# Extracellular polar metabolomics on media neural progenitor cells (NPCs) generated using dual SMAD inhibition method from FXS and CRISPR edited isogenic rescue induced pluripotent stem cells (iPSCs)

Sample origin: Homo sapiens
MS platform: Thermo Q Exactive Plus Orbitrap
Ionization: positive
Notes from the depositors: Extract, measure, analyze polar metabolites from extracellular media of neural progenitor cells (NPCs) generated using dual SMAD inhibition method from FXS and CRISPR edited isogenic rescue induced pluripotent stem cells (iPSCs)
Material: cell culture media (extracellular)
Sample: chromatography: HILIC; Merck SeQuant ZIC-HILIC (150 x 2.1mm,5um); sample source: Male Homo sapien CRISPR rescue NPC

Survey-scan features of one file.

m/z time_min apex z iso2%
122.081 6.98 2.5e7 1 -
105.102 6.98 7.6e6 - -
146.117 6.98 6.1e5 - -
125.071 7.00 2.0e6 - -
104.107 7.03 2.2e6 - -
224.128 7.03 2.2e6 1 -
111.092 7.03 1.4e6 - -
123.040 7.03 7.9e5 - -
128.118 7.03 4.8e5 - -
88.076 7.05 9.1e6 - -
162.112 7.10 2.5e8 1 1
138.102 7.10 3.3e6 - -
115.087 7.10 1.4e6 - -
126.103 7.10 1.3e6 - -
104.107 7.12 2.6e6 - -
146.117 7.12 2.0e6 - -
102.092 7.12 8.9e5 - -
139.018 7.12 5.8e5 - -
162.118 7.15 1.3e6 1 103
163.109 7.15 6.9e5 - -
111.092 7.17 1.4e6 - -
162.106 7.17 1.2e6 - -
102.128 7.17 4.7e5 - -
140.118 7.19 2.3e6 - -
194.117 7.19 1.4e6 - -
139.123 7.19 9.9e5 - -
147.113 7.24 1.6e6 - -
166.053 7.24 1.3e6 1 -
90.092 7.27 1.2e6 1 -
123.055 7.36 5.3e6 - -
255.100 7.36 3.0e6 1 5
136.062 7.39 1.1e7 1 -
276.195 7.39 7.9e5 - -
252.144 7.39 7.8e5 - -
168.077 7.41 1.7e6 1 -
212.095 7.43 3.8e7 1 4
104.107 7.43 1.6e6 - -
189.123 7.46 5.3e5 1 -
267.137 7.50 4.0e6 1 5
282.118 7.60 3.1e6 1 -
284.133 7.60 1.1e6 1 -
74.097 7.62 5.8e6 - -
123.055 7.62 4.2e6 - -
90.092 7.62 1.0e6 - -
252.107 7.62 5.6e5 - -
105.102 7.65 5.8e6 - -
194.102 7.65 3.4e6 1 -
205.068 7.67 1.7e6 1 -
152.118 7.67 1.3e6 - -
119.090 7.67 1.1e6 - -
151.086 7.67 4.9e5 - -
111.055 7.70 9.4e5 - -
74.061 7.72 7.3e6 - -
141.102 7.72 1.4e6 - -
277.061 7.72 7.0e5 - -
140.118 7.74 3.5e6 1 -
127.087 7.74 2.0e6 1 -
217.061 7.74 1.9e6 - -
106.086 7.74 1.8e6 - -
126.103 7.74 1.8e6 - -
129.102 7.74 1.6e6 - -
213.123 7.74 1.5e6 1 -
212.139 7.74 1.3e6 1 -
177.102 7.74 9.3e5 1 -
144.113 7.74 6.6e5 - -
116.071 7.74 6.4e5 - -
197.128 7.74 5.3e5 - -
128.118 7.74 5.0e5 - -
88.076 7.77 1.0e7 - -
72.081 7.77 3.2e6 - -
95.061 7.77 2.2e6 1 -
195.113 7.77 2.1e6 - -
231.134 7.77 1.3e6 - -
230.150 7.77 1.1e6 - -
195.080 7.77 1.0e6 - -
250.093 7.77 8.1e5 - -
384.089 7.77 5.3e5 - -
120.066 7.79 3.5e7 1 1
102.055 7.79 8.2e6 1 -
74.061 7.79 8.0e6 1 -
105.102 7.84 1.0e7 - -
318.129 7.84 1.7e6 1 -
81.045 7.84 6.6e5 - -
156.077 7.86 2.0e8 1 -
110.071 7.86 6.4e7 1 -
83.061 7.86 3.7e6 1 -
106.086 7.86 2.7e6 1 -
127.087 7.86 1.8e6 - -
212.103 7.86 7.9e5 - -
198.087 7.86 5.7e5 - -
202.107 7.86 5.1e5 - -
184.097 7.86 4.9e5 - -
111.055 7.88 1.1e7 1 -
178.058 7.88 5.7e6 1 -
83.061 7.88 3.6e6 1 -
93.045 7.88 2.5e6 1 -
157.074 7.88 2.2e6 1 -
112.087 7.88 2.1e6 1 -
82.053 7.88 6.9e5 - -
134.071 7.88 6.8e5 - -
